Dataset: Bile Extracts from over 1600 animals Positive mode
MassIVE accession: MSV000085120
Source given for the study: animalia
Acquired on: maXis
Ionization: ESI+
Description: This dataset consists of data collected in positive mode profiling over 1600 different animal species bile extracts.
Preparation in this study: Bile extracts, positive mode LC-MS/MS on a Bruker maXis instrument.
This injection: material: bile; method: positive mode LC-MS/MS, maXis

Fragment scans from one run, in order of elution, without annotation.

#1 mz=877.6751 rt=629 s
877.668 <100>; 875.737 <7>; 875.685 <6>; 874.614 <4>; 743.574 <5>; 673.462 <5>; 605.282 <4>; 506.270 <4>; 472.908 <7>; 438.201 <7>; 404.901 <6>; 375.234 <11>; 365.131 <13>; 336.929 <15>; 227.961 <4>; 226.957 <35>; 226.910 <5>; 216.920 <5>; 200.954 <12>; 192.094 <5>; 158.955 <9>; 107.050 <6>

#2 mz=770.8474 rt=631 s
768.717 <3>; 768.578 <8>; 767.592 <4>; 767.523 <4>; 704.617 <3>; 701.568 <3>; 637.557 <4>; 633.512 <3>; 632.520 <3>; 631.520 <3>; 513.315 <5>; 430.902 <7>; 362.920 <18>; 294.937 <11>; 236.220 <3>; 227.942 <3>; 227.076 <3>; 226.951 <100>; 226.887 <3>; 179.085 <3>; 178.086 <13>; 158.966 <21>

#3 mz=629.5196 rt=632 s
629.513 <100>; 627.564 <22>; 627.508 <19>; 626.665 <6>; 626.475 <5>; 590.458 <6>; 589.449 <10>; 588.476 <13>; 588.368 <5>; 587.466 <19>; 587.387 <5>; 570.517 <5>; 570.452 <6>; 560.507 <5>; 529.392 <11>; 529.342 <6>; 527.430 <4>; 472.400 <4>; 375.185 <5>; 279.160 <5>; 226.941 <8>; 205.039 <7>

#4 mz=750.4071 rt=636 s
748.730 <3>; 748.537 <7>; 747.571 <8>; 725.406 <2>; 712.381 <19>; 712.199 <2>; 711.377 <47>; 711.247 <4>; 710.377 <44>; 710.178 <3>; 709.379 <100>; 709.224 <6>; 693.343 <4>; 645.548 <2>; 617.486 <5>; 467.299 <3>; 375.179 <2>; 270.981 <6>; 226.957 <4>; 226.931 <3>; 191.044 <3>; 167.066 <3>

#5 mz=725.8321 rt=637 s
723.620 <8>; 723.561 <23>; 722.562 <13>; 687.444 <10>; 686.430 <24>; 685.433 <76>; 657.519 <6>; 591.503 <9>; 587.534 <8>; 384.053 <6>; 383.103 <7>; 377.229 <12>; 376.219 <31>; 375.211 <100>; 373.177 <10>; 340.988 <5>; 313.263 <6>; 233.181 <5>; 226.931 <11>; 216.925 <7>; 178.087 <30>; 158.973 <6>

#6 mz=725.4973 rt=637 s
723.622 <11>; 723.573 <22>; 723.515 <17>; 722.605 <12>; 722.556 <20>; 721.588 <14>; 686.442 <31>; 686.323 <8>; 685.432 <81>; 658.524 <9>; 591.495 <16>; 587.541 <15>; 377.224 <8>; 376.208 <25>; 375.212 <100>; 373.200 <17>; 226.956 <13>; 226.933 <11>; 216.916 <7>; 179.086 <7>; 178.088 <42>; 150.058 <8>

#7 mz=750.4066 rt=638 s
750.412 <7>; 748.644 <4>; 748.581 <4>; 748.541 <5>; 747.578 <5>; 712.376 <19>; 711.381 <68>; 710.380 <48>; 710.228 <3>; 709.380 <100>; 709.135 <3>; 693.352 <4>; 617.505 <5>; 617.436 <4>; 366.141 <3>; 340.998 <3>; 338.231 <3>; 226.951 <13>; 205.077 <3>; 205.045 <4>; 178.089 <4>; 158.967 <4>

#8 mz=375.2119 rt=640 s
375.212 <100>; 373.196 <16>; 335.180 <1>; 335.146 <2>; 334.169 <4>; 333.166 <38>; 333.060 <1>; 332.152 <3>; 331.153 <14>; 320.140 <1>; 319.153 <13>; 319.084 <1>; 318.138 <2>; 290.135 <1>; 277.105 <6>; 276.135 <2>; 276.109 <1>; 275.130 <1>; 175.057 <1>

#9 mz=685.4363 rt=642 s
685.438 <100>; 683.688 <6>; 683.606 <12>; 683.572 <14>; 683.530 <9>; 683.411 <5>; 682.690 <6>; 682.565 <6>; 682.530 <5>; 643.561 <6>; 629.465 <6>; 617.505 <6>; 614.492 <8>; 587.492 <6>; 376.207 <8>; 375.207 <34>; 348.196 <5>; 337.102 <27>; 226.955 <9>; 221.058 <7>; 216.915 <7>; 155.996 <5>

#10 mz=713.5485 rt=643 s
713.550 <100>; 711.711 <4>; 711.624 <7>; 711.532 <7>; 711.441 <4>; 710.536 <5>; 647.567 <3>; 646.549 <5>; 645.541 <4>; 643.537 <5>; 486.462 <4>; 376.216 <6>; 375.204 <18>; 372.965 <4>; 366.119 <5>; 365.127 <24>; 365.090 <8>; 333.145 <5>; 293.198 <6>; 226.955 <8>; 178.085 <16>; 158.964 <7>

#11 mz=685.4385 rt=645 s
685.438 <100>; 683.629 <8>; 683.561 <11>; 683.529 <12>; 683.494 <8>; 641.567 <7>; 632.453 <7>; 619.530 <14>; 617.509 <14>; 547.478 <6>; 517.425 <6>; 375.214 <14>; 365.115 <6>; 337.100 <11>; 337.008 <6>; 335.171 <5>; 333.193 <6>; 333.136 <8>; 271.145 <6>; 226.957 <19>; 204.914 <6>; 158.951 <6>

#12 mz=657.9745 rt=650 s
655.587 <100>; 655.532 <74>; 654.550 <17>; 627.434 <20>; 521.480 <22>; 519.478 <29>; 449.292 <17>; 376.218 <25>; 375.219 <97>; 352.897 <23>; 319.216 <17>; 316.961 <16>; 315.120 <16>; 298.983 <16>; 287.058 <16>; 279.124 <18>; 233.069 <17>; 226.951 <66>; 219.134 <16>; 205.041 <24>; 163.117 <16>; 125.023 <16>

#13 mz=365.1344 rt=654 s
365.136 <100>; 363.218 <8>; 323.153 <5>; 294.938 <6>; 282.097 <8>; 244.099 <6>; 243.096 <30>; 226.949 <12>; 158.963 <57>

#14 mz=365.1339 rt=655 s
365.132 <100>; 324.180 <5>; 323.182 <6>; 323.152 <8>; 306.163 <5>; 281.098 <6>; 255.142 <6>; 243.101 <18>; 226.946 <7>; 162.050 <9>; 160.960 <5>; 158.967 <33>; 150.088 <6>; 105.043 <6>

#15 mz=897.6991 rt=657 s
897.702 <100>; 895.642 <7>; 894.767 <8>; 827.717 <12>; 613.514 <6>; 420.882 <12>; 377.212 <12>; 376.207 <7>; 375.211 <10>; 366.138 <8>; 365.135 <12>; 362.924 <6>; 362.884 <6>; 333.171 <7>; 327.089 <7>; 284.994 <6>; 274.059 <7>; 226.953 <37>; 218.910 <7>; 178.078 <9>; 158.959 <6>; 118.975 <6>

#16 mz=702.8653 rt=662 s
700.639 <5>; 699.681 <2>; 699.624 <2>; 633.531 <2>; 430.900 <3>; 376.220 <5>; 375.215 <5>; 366.132 <2>; 365.144 <6>; 364.204 <2>; 362.919 <8>; 336.176 <7>; 335.180 <64>; 335.102 <3>; 281.170 <2>; 265.145 <3>; 228.956 <3>; 227.949 <2>; 226.951 <100>; 158.964 <22>; 158.919 <2>

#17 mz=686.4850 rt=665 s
684.589 <39>; 684.536 <24>; 683.630 <34>; 683.587 <33>; 683.542 <54>; 683.411 <15>; 620.525 <14>; 619.530 <51>; 618.570 <13>; 617.599 <14>; 616.522 <18>; 585.498 <17>; 555.478 <14>; 390.392 <13>; 376.218 <37>; 375.210 <100>; 375.133 <13>; 338.118 <17>; 337.101 <64>; 335.117 <16>; 226.950 <43>; 224.102 <19>

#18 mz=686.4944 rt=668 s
684.573 <34>; 683.581 <30>; 683.500 <13>; 683.443 <13>; 619.533 <15>; 619.486 <11>; 617.516 <9>; 576.500 <9>; 377.366 <10>; 376.218 <21>; 376.175 <11>; 375.213 <100>; 374.225 <9>; 373.193 <16>; 338.102 <16>; 337.165 <17>; 337.105 <35>; 226.959 <14>; 205.050 <10>; 176.042 <16>; 162.990 <9>; 158.964 <11>

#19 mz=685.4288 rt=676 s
685.434 <100>; 683.594 <31>; 683.506 <16>; 682.686 <8>; 682.606 <9>; 668.617 <8>; 642.595 <6>; 642.544 <7>; 617.557 <6>; 547.490 <8>; 483.044 <6>; 384.370 <6>; 376.218 <6>; 376.185 <8>; 375.218 <17>; 375.158 <7>; 375.133 <6>; 340.359 <7>; 337.102 <14>; 231.058 <6>; 226.947 <16>; 135.003 <7>

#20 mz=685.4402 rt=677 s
683.633 <100>; 683.569 <76>; 683.404 <30>; 682.633 <15>; 626.506 <15>; 620.521 <15>; 619.535 <15>; 416.957 <16>; 376.223 <31>; 375.217 <100>; 375.165 <15>; 375.125 <18>; 373.200 <29>; 365.142 <15>; 347.191 <16>; 337.100 <54>; 337.048 <19>; 289.145 <15>; 243.942 <14>; 233.090 <15>; 231.004 <17>; 111.121 <16>

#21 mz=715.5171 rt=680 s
715.520 <18>; 713.641 <26>; 713.570 <15>; 712.723 <7>; 712.625 <12>; 712.560 <7>; 647.547 <14>; 646.544 <7>; 444.861 <7>; 376.219 <24>; 375.207 <98>; 373.187 <14>; 366.140 <24>; 365.203 <9>; 365.134 <100>; 365.067 <13>; 289.155 <8>; 226.954 <57>; 226.912 <9>; 200.952 <8>; 178.091 <17>; 158.962 <7>

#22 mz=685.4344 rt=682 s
685.431 <100>; 683.745 <6>; 683.626 <32>; 683.560 <19>; 682.664 <7>; 651.560 <5>; 617.535 <6>; 395.008 <5>; 375.211 <38>; 351.997 <5>; 341.215 <5>; 337.106 <11>; 333.169 <7>; 293.936 <6>; 275.127 <5>; 193.124 <6>; 184.073 <5>; 158.962 <21>; 149.023 <5>

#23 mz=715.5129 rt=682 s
713.605 <21>; 713.565 <15>; 712.676 <12>; 712.590 <12>; 657.571 <8>; 649.572 <9>; 648.576 <7>; 645.535 <9>; 376.216 <20>; 375.212 <84>; 373.198 <12>; 367.129 <10>; 366.128 <12>; 365.137 <100>; 365.050 <7>; 362.934 <7>; 226.951 <64>; 179.083 <7>; 178.085 <17>; 168.082 <7>; 158.939 <7>; 109.101 <7>

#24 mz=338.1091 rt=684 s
338.104 <56>; 336.212 <32>; 335.239 <30>; 297.129 <27>; 297.093 <40>; 295.152 <99>; 295.116 <80>; 274.181 <28>; 253.085 <31>; 251.244 <27>; 205.048 <31>; 135.006 <100>; 133.102 <27>; 114.100 <40>; 114.088 <31>

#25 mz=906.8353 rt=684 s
904.709 <3>; 903.715 <3>; 841.715 <6>; 772.606 <3>; 583.884 <3>; 566.865 <3>; 498.862 <4>; 493.237 <3>; 431.926 <4>; 430.911 <23>; 375.207 <3>; 363.918 <5>; 362.924 <33>; 309.144 <3>; 305.096 <3>; 294.932 <11>; 226.953 <100>; 193.083 <3>; 192.100 <3>; 179.110 <3>; 178.090 <3>; 158.962 <7>

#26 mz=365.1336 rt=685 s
365.133 <100>; 363.254 <7>; 363.216 <10>; 323.147 <7>; 321.165 <6>; 243.104 <13>; 242.066 <5>; 231.017 <8>; 226.947 <7>; 163.000 <8>; 162.047 <8>; 161.012 <8>; 158.965 <39>; 105.039 <6>

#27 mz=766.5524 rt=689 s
766.555 <10>; 764.606 <10>; 764.549 <8>; 764.444 <7>; 763.682 <5>; 763.627 <23>; 762.598 <11>; 701.622 <5>; 498.905 <7>; 495.181 <5>; 452.402 <5>; 430.906 <34>; 421.228 <6>; 376.229 <5>; 375.211 <5>; 362.927 <30>; 294.939 <33>; 292.974 <7>; 226.951 <100>; 226.915 <11>; 178.088 <33>; 158.967 <17>

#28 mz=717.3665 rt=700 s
715.595 <9>; 714.641 <8>; 648.569 <8>; 647.572 <8>; 378.180 <5>; 376.209 <18>; 375.209 <73>; 373.207 <7>; 366.132 <12>; 365.137 <100>; 362.927 <6>; 324.268 <5>; 312.038 <11>; 311.935 <7>; 310.025 <5>; 299.035 <5>; 243.932 <6>; 243.101 <7>; 231.045 <5>; 226.950 <38>; 178.090 <7>; 158.960 <19>

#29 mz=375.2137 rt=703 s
375.212 <100>; 373.196 <23>; 335.175 <2>; 335.139 <1>; 334.172 <7>; 333.163 <43>; 333.091 <2>; 332.152 <4>; 331.148 <15>; 320.153 <3>; 319.151 <15>; 318.138 <1>; 293.098 <1>; 290.155 <1>; 277.094 <3>; 276.138 <2>; 276.119 <1>; 275.133 <1>; 261.097 <1>

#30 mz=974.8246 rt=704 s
971.770 <6>; 910.801 <5>; 903.757 <4>; 903.683 <4>; 566.898 <7>; 566.861 <8>; 498.900 <17>; 432.891 <6>; 431.921 <15>; 430.906 <47>; 363.902 <6>; 362.921 <26>; 362.867 <11>; 298.030 <4>; 294.937 <18>; 227.959 <6>; 227.934 <5>; 226.952 <100>; 226.917 <6>; 216.929 <5>; 163.161 <7>; 158.970 <8>

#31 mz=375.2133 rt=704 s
375.213 <100>; 373.199 <15>; 335.174 <2>; 335.145 <1>; 334.169 <7>; 333.167 <40>; 333.067 <1>; 332.157 <3>; 331.151 <18>; 331.096 <2>; 320.153 <2>; 319.153 <13>; 318.132 <2>; 293.098 <1>; 290.154 <1>; 277.100 <5>; 276.132 <1>; 175.077 <2>

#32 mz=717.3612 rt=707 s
715.669 <19>; 715.584 <12>; 715.499 <7>; 714.606 <8>; 714.526 <6>; 713.579 <6>; 656.554 <6>; 648.597 <7>; 376.211 <19>; 376.166 <8>; 375.214 <91>; 373.206 <7>; 366.134 <10>; 365.132 <100>; 365.051 <7>; 334.164 <7>; 284.972 <6>; 253.098 <5>; 243.071 <6>; 226.950 <30>; 176.071 <8>; 158.967 <34>

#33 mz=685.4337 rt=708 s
685.441 <100>; 683.633 <8>; 683.546 <6>; 683.502 <5>; 682.620 <5>; 416.108 <5>; 376.215 <9>; 375.207 <21>; 373.189 <8>; 365.136 <7>; 355.267 <5>; 337.109 <15>; 337.079 <6>; 282.282 <5>; 281.000 <6>; 273.045 <6>; 265.979 <5>; 248.132 <5>; 226.951 <16>; 205.992 <5>; 169.087 <5>

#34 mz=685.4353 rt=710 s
685.429 <100>; 683.613 <24>; 683.546 <10>; 682.613 <6>; 617.547 <6>; 615.553 <7>; 375.214 <29>; 375.139 <7>; 373.200 <6>; 373.164 <5>; 369.049 <5>; 365.129 <6>; 343.230 <6>; 337.095 <9>; 335.117 <5>; 315.121 <5>; 295.208 <7>; 253.111 <6>; 226.948 <10>; 169.084 <6>; 158.964 <9>

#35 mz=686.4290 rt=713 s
686.435 <97>; 684.629 <64>; 684.558 <30>; 683.599 <42>; 683.505 <20>; 683.459 <16>; 617.507 <20>; 416.354 <14>; 376.214 <49>; 375.206 <64>; 375.151 <33>; 373.212 <17>; 337.105 <100>; 333.169 <18>; 319.189 <20>; 319.156 <15>; 253.203 <14>; 243.939 <14>; 226.950 <41>; 209.113 <15>; 199.091 <13>; 158.964 <14>

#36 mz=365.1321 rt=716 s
365.132 <100>; 363.249 <6>; 363.171 <6>; 279.080 <4>; 255.137 <5>; 243.099 <11>; 231.071 <5>; 226.951 <9>; 163.030 <4>; 162.052 <6>; 159.965 <6>; 158.967 <20>; 158.930 <9>

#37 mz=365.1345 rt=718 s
365.135 <100>; 363.247 <6>; 363.163 <12>; 323.186 <5>; 323.143 <7>; 322.175 <6>; 306.102 <5>; 296.960 <5>; 226.947 <11>; 213.011 <5>; 179.109 <5>; 162.051 <5>; 158.965 <28>

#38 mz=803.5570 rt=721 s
801.654 <9>; 800.678 <13>; 799.701 <5>; 799.664 <5>; 733.636 <5>; 498.919 <7>; 439.947 <5>; 431.931 <6>; 430.900 <19>; 430.864 <6>; 399.144 <5>; 393.001 <6>; 362.927 <25>; 294.944 <11>; 226.953 <100>; 223.067 <5>; 218.919 <6>; 200.954 <7>; 158.967 <7>

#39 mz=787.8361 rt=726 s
785.726 <6>; 447.906 <15>; 438.204 <5>; 379.914 <11>; 378.916 <7>; 365.142 <5>; 362.914 <9>; 353.060 <5>; 352.903 <6>; 311.921 <7>; 270.983 <5>; 244.969 <7>; 243.942 <25>; 243.900 <6>; 231.053 <5>; 226.951 <100>; 216.921 <5>; 200.934 <6>; 200.898 <5>; 184.066 <19>; 176.082 <5>; 158.967 <23>

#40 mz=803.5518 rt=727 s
801.751 <8>; 801.662 <10>; 801.601 <5>; 801.321 <5>; 702.835 <5>; 566.888 <8>; 472.903 <7>; 464.906 <6>; 447.905 <6>; 430.915 <24>; 430.875 <14>; 396.923 <5>; 362.923 <32>; 352.902 <5>; 324.903 <5>; 294.934 <15>; 270.964 <5>; 226.953 <100>; 216.923 <5>; 184.074 <6>; 158.959 <10>; 135.004 <5>

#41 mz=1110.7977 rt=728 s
651.884 <6>; 634.874 <14>; 567.891 <8>; 566.895 <8>; 549.158 <5>; 544.988 <6>; 498.904 <22>; 498.826 <7>; 462.856 <6>; 430.909 <43>; 430.848 <11>; 362.919 <28>; 336.918 <7>; 311.925 <6>; 294.943 <16>; 294.891 <6>; 243.946 <6>; 227.955 <6>; 226.952 <100>; 216.911 <6>; 200.958 <6>; 158.965 <10>

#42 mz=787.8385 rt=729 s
447.904 <13>; 446.900 <8>; 379.910 <14>; 378.912 <6>; 378.878 <6>; 362.908 <6>; 311.910 <6>; 310.929 <6>; 310.839 <5>; 294.942 <6>; 294.913 <5>; 270.973 <6>; 244.981 <6>; 243.940 <33>; 242.940 <5>; 227.956 <6>; 226.952 <100>; 200.952 <16>; 184.074 <64>; 174.953 <16>; 158.965 <27>; 107.969 <8>

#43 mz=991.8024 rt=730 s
718.848 <7>; 566.880 <10>; 516.911 <7>; 515.885 <6>; 514.890 <9>; 498.901 <7>; 453.878 <7>; 447.906 <16>; 430.910 <17>; 430.870 <7>; 404.910 <8>; 379.916 <11>; 378.908 <13>; 362.906 <21>; 310.923 <12>; 310.839 <7>; 294.948 <17>; 243.943 <18>; 227.950 <17>; 226.952 <100>; 200.952 <16>; 158.969 <23>

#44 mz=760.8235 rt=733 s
560.265 <9>; 488.861 <3>; 430.905 <5>; 420.887 <9>; 404.916 <3>; 362.924 <6>; 354.897 <11>; 352.893 <16>; 336.921 <5>; 294.942 <6>; 284.913 <4>; 227.953 <3>; 226.952 <100>; 218.918 <14>; 216.923 <35>; 200.952 <9>; 184.074 <12>; 158.966 <28>

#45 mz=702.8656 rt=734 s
430.914 <6>; 362.926 <11>; 294.939 <3>; 227.956 <3>; 226.952 <100>; 158.965 <22>

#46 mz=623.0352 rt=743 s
623.030 <85>; 558.018 <33>; 541.014 <16>; 540.005 <100>; 539.916 <8>; 477.987 <38>; 475.993 <27>; 457.966 <7>; 455.987 <17>; 455.931 <6>; 415.961 <10>; 413.978 <19>; 393.967 <24>; 373.963 <10>; 352.943 <6>; 351.960 <9>; 333.948 <8>; 331.947 <14>; 329.956 <6>; 311.950 <5>; 289.944 <11>; 287.951 <6>

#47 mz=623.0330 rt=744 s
623.036 <91>; 559.019 <7>; 558.017 <30>; 541.009 <10>; 540.004 <100>; 477.990 <44>; 475.986 <22>; 457.991 <5>; 455.975 <17>; 416.964 <5>; 415.966 <16>; 413.979 <15>; 395.973 <6>; 393.971 <26>; 353.954 <7>; 351.964 <10>; 349.964 <6>; 331.955 <12>; 329.960 <6>; 289.946 <8>; 287.941 <6>; 125.994 <8>

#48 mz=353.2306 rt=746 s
309.163 <5>; 292.150 <11>; 291.158 <9>; 291.134 <8>; 265.183 <7>; 265.134 <6>; 263.153 <10>; 263.129 <8>; 263.074 <7>; 253.105 <6>; 238.116 <6>; 237.112 <41>; 237.075 <7>; 235.160 <6>; 219.095 <7>; 210.115 <9>; 209.116 <100>; 209.071 <11>; 181.122 <10>; 181.050 <12>; 153.054 <15>; 111.040 <6>

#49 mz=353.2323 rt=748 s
309.167 <11>; 291.158 <24>; 265.184 <15>; 264.169 <8>; 263.163 <13>; 263.138 <8>; 247.168 <9>; 237.107 <61>; 224.936 <10>; 219.100 <13>; 210.123 <26>; 209.116 <100>; 209.052 <8>; 195.141 <9>; 192.105 <11>; 191.109 <26>; 181.119 <12>; 181.057 <12>; 153.057 <26>; 149.091 <8>; 125.057 <9>; 111.048 <12>

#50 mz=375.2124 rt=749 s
375.208 <100>; 373.198 <37>; 337.180 <4>; 335.149 <4>; 334.160 <11>; 333.167 <65>; 331.150 <20>; 319.139 <16>; 315.856 <5>; 309.944 <4>; 293.080 <4>; 277.108 <11>; 202.877 <4>; 202.095 <4>

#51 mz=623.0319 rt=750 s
623.031 <80>; 558.018 <30>; 541.013 <13>; 540.006 <100>; 478.994 <8>; 477.989 <39>; 475.993 <21>; 457.982 <8>; 455.987 <17>; 415.974 <18>; 413.977 <17>; 393.971 <20>; 373.964 <5>; 353.960 <6>; 351.959 <12>; 349.963 <5>; 333.948 <7>; 331.954 <14>; 291.940 <5>; 289.941 <7>; 269.935 <5>; 125.992 <6>

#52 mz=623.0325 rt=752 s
623.034 <83>; 559.018 <5>; 558.015 <30>; 541.012 <13>; 540.006 <100>; 477.988 <36>; 475.992 <23>; 457.984 <6>; 455.987 <23>; 415.971 <13>; 413.971 <15>; 395.968 <5>; 393.969 <19>; 373.965 <5>; 353.965 <6>; 351.959 <7>; 331.951 <13>; 311.951 <5>; 291.939 <6>; 289.944 <7>; 269.933 <5>; 125.993 <5>

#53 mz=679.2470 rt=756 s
659.724 <5>; 622.030 <14>; 540.004 <7>; 441.408 <8>; 379.851 <5>; 375.217 <7>; 367.148 <6>; 366.138 <23>; 366.084 <8>; 365.257 <8>; 365.130 <100>; 351.122 <5>; 349.226 <5>; 338.095 <12>; 337.102 <32>; 337.048 <6>; 335.179 <6>; 309.145 <6>

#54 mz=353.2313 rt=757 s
310.172 <4>; 309.159 <3>; 291.152 <6>; 263.162 <6>; 263.117 <4>; 255.127 <4>; 255.097 <4>; 238.112 <4>; 237.111 <27>; 219.100 <7>; 211.108 <3>; 210.122 <12>; 210.078 <3>; 209.117 <100>; 195.100 <3>; 191.110 <14>; 181.117 <3>; 181.053 <4>; 153.054 <12>; 145.102 <4>; 125.064 <4>; 111.044 <7>

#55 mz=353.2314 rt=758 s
309.169 <3>; 291.161 <15>; 265.179 <2>; 264.173 <2>; 263.164 <5>; 251.169 <2>; 238.115 <6>; 237.112 <31>; 219.099 <6>; 215.144 <2>; 210.122 <14>; 209.117 <100>; 207.105 <2>; 191.109 <8>; 181.122 <3>; 181.053 <5>; 163.117 <4>; 163.045 <2>; 154.062 <2>; 153.056 <10>; 149.097 <2>; 111.047 <4>

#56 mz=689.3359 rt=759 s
673.931 <5>; 635.909 <6>; 622.027 <6>; 602.007 <6>; 463.016 <6>; 413.289 <6>; 403.075 <5>; 377.221 <7>; 376.209 <21>; 375.215 <100>; 375.141 <7>; 366.139 <6>; 365.134 <28>; 365.101 <12>; 338.114 <8>; 337.104 <41>; 324.975 <5>; 243.912 <6>; 218.022 <5>; 184.073 <5>

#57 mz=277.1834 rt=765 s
267.094 <4>; 233.134 <10>; 218.113 <4>; 213.919 <5>; 211.026 <4>; 204.983 <4>; 194.955 <4>; 193.095 <6>; 192.093 <10>; 191.093 <11>; 179.100 <8>; 177.052 <5>; 176.978 <4>; 161.052 <4>; 150.027 <7>; 149.025 <100>; 148.093 <4>; 129.069 <5>; 121.031 <9>; 111.034 <5>; 106.072 <4>; 105.062 <5>

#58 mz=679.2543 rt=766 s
622.042 <11>; 482.898 <6>; 378.970 <5>; 375.219 <9>; 366.135 <23>; 365.133 <100>; 355.200 <6>; 340.225 <5>; 338.112 <10>; 338.054 <6>; 337.106 <24>; 335.204 <5>; 317.094 <5>; 205.045 <8>

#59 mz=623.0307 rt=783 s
623.033 <87>; 558.018 <31>; 541.012 <10>; 540.006 <100>; 478.986 <5>; 477.989 <41>; 475.995 <23>; 457.985 <8>; 455.988 <21>; 415.973 <15>; 413.977 <15>; 395.966 <6>; 393.971 <26>; 373.962 <5>; 353.957 <6>; 351.960 <10>; 331.952 <12>; 329.958 <5>; 290.927 <5>; 289.942 <9>; 287.948 <4>; 269.938 <5>

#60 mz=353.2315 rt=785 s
309.161 <4>; 291.166 <7>; 264.170 <3>; 263.163 <15>; 238.116 <5>; 237.110 <35>; 210.121 <10>; 209.118 <100>; 192.110 <2>; 191.108 <14>; 182.056 <3>; 181.052 <7>; 153.055 <7>; 149.097 <2>; 135.049 <2>; 111.043 <4>
